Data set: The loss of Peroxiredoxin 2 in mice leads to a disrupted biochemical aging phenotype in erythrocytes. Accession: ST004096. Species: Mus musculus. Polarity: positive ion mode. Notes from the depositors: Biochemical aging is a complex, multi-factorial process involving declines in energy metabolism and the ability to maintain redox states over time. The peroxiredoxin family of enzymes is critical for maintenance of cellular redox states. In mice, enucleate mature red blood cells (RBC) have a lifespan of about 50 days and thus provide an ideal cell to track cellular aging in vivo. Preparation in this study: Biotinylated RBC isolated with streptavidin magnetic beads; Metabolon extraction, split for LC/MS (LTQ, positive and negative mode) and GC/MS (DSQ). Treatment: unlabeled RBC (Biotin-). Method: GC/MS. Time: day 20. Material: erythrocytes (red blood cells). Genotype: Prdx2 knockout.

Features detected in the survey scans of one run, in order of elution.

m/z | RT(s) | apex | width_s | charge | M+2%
206.0 | 983 | 2.9e5 | 3 | - | -
205.3 | 983 | 1.1e5 | 4 | - | -
78.1 | 983 | 7.8e4 | 2 | - | -
133.9 | 983 | 7.0e4 | 1 | - | -
69.1 | 983 | 7.5e4 | 2 | - | -
117.0 | 983 | 7.3e4 | 2 | - | -
55.1 | 983 | 6.4e4 | 5 | - | -
253.2 | 984 | 8.8e4 | 3 | - | -
279.3 | 984 | 8.2e4 | 8 | - | -
266.4 | 984 | 7.1e4 | 2 | - | -
339.1 | 984 | 6.5e4 | 3 | - | -
328.0 | 984 | 6.5e4 | 6 | - | -
146.0 | 984 | 9.4e4 | 1 | - | -
204.9 | 985 | 1.6e5 | 3 | - | -
340.0 | 985 | 9.6e4 | 2 | - | -
103.0 | 985 | 9.7e4 | 1 | - | -
251.0 | 985 | 7.4e4 | 3 | - | -
429.1 | 985 | 2.2e5 | 3 | - | -
97.1 | 985 | 6.7e4 | 3 | - | -
148.1 | 985 | 1.1e5 | 4 | - | -
148.9 | 985 | 7.5e4 | 2 | - | -
190.3 | 985 | 7.4e4 | 1 | - | -
205.6 | 986 | 1.3e5 | 3 | - | -
356.1 | 986 | 9.0e4 | 2 | - | -
77.1 | 986 | 7.4e4 | 2 | - | -
340.5 | 986 | 1.4e5 | 1 | - | -
87.3 | 986 | 7.9e4 | 2 | - | -
326.3 | 986 | 7.0e4 | 1 | - | -
190.5 | 987 | 9.5e4 | 1 | - | -
222.2 | 987 | 7.1e4 | 3 | - | -
220.8 | 987 | 1.2e5 | 2 | - | -
415.1 | 988 | 1.3e5 | 8 | - | -
59.1 | 988 | 1.0e5 | 7 | - | -
204.3 | 988 | 8.0e4 | 2 | - | -
131.1 | 988 | 6.6e4 | 7 | - | -
220.2 | 988 | 6.6e4 | 3 | - | -
249.0 | 988 | 1.2e5 | 2 | - | -
219.1 | 989 | 7.1e4 | 1 | - | -
339.1 | 989 | 6.7e4 | 2 | - | -
340.0 | 989 | 7.2e4 | 1 | - | -
194.1 | 990 | 9.4e4 | 1 | - | -
205.1 | 990 | 1.5e5 | 5 | - | -
357.1 | 990 | 6.8e4 | 4 | - | -
119.1 | 990 | 1.0e5 | 2 | - | -
115.0 | 990 | 6.9e4 | 2 | - | -
117.1 | 990 | 1.1e5 | 1 | - | -
102.9 | 990 | 7.1e4 | 1 | - | -
401.3 | 990 | 6.4e4 | 1 | - | -
146.6 | 991 | 2.2e5 | 2 | - | -
220.5 | 991 | 8.2e4 | 1 | - | -
146.3 | 991 | 1.3e5 | 2 | - | -
221.2 | 992 | 1.8e5 | 20 | - | -
132.4 | 992 | 1.0e5 | 3 | - | -
284.2 | 992 | 1.0e5 | 1 | - | -
326.0 | 992 | 7.4e4 | 5 | - | -
354.7 | 992 | 9.3e4 | 3 | - | -
189.2 | 993 | 8.4e4 | 2 | - | -
190.1 | 993 | 7.9e4 | 6 | - | -
77.1 | 993 | 7.3e4 | 4 | - | -
356.2 | 993 | 9.3e4 | 1 | - | -
280.4 | 994 | 1.7e5 | 6 | - | -
328.0 | 994 | 8.0e4 | 6 | - | -
357.0 | 994 | 6.6e4 | 1 | - | -
266.2 | 994 | 7.1e4 | 4 | - | -
414.9 | 994 | 8.7e4 | 3 | - | -
97.0 | 994 | 6.6e4 | 2 | - | -
95.5 | 995 | 9.0e4 | 2 | - | -
131.0 | 995 | 7.6e4 | 1 | - | -
205.5 | 995 | 1.7e5 | 9 | - | -
203.9 | 995 | 7.9e4 | 1 | - | -
81.1 | 995 | 6.7e4 | 1 | - | -
325.1 | 995 | 1.7e5 | 10 | - | -
220.8 | 995 | 8.2e4 | 3 | - | -
190.1 | 995 | 7.9e4 | 1 | - | -
87.1 | 995 | 7.2e4 | 2 | - | -
146.0 | 996 | 8.3e4 | 5 | - | -
148.1 | 996 | 1.2e5 | 5 | - | -
253.1 | 996 | 8.4e4 | 1 | - | -
163.0 | 996 | 6.6e4 | 2 | - | -
203.0 | 996 | 7.7e4 | 2 | - | -
341.9 | 997 | 1.4e5 | 4 | - | -
311.1 | 997 | 6.8e4 | 3 | - | -
95.5 | 997 | 8.1e4 | 2 | - | -
415.2 | 997 | 9.4e4 | 3 | 1 | -
401.0 | 997 | 8.9e4 | 1 | 1 | 27
354.4 | 997 | 8.1e4 | 2 | - | -
251.1 | 997 | 7.9e4 | 4 | - | -
165.1 | 998 | 7.1e4 | 2 | - | -
223.2 | 998 | 6.6e4 | 3 | - | -
220.4 | 998 | 7.7e4 | 1 | - | -
58.9 | 999 | 8.3e4 | 2 | - | -
190.7 | 999 | 2.3e5 | 3 | - | -
194.2 | 999 | 7.6e4 | 4 | - | -
117.0 | 999 | 7.1e4 | 3 | - | -
222.2 | 999 | 6.5e4 | 2 | - | -
340.1 | 999 | 8.6e4 | 2 | - | -
203.6 | 999 | 7.7e4 | 1 | - | -
146.4 | 1000 | 1.3e5 | 6 | - | -
280.0 | 1000 | 7.7e4 | 4 | - | -
220.5 | 1000 | 6.8e4 | 1 | - | -
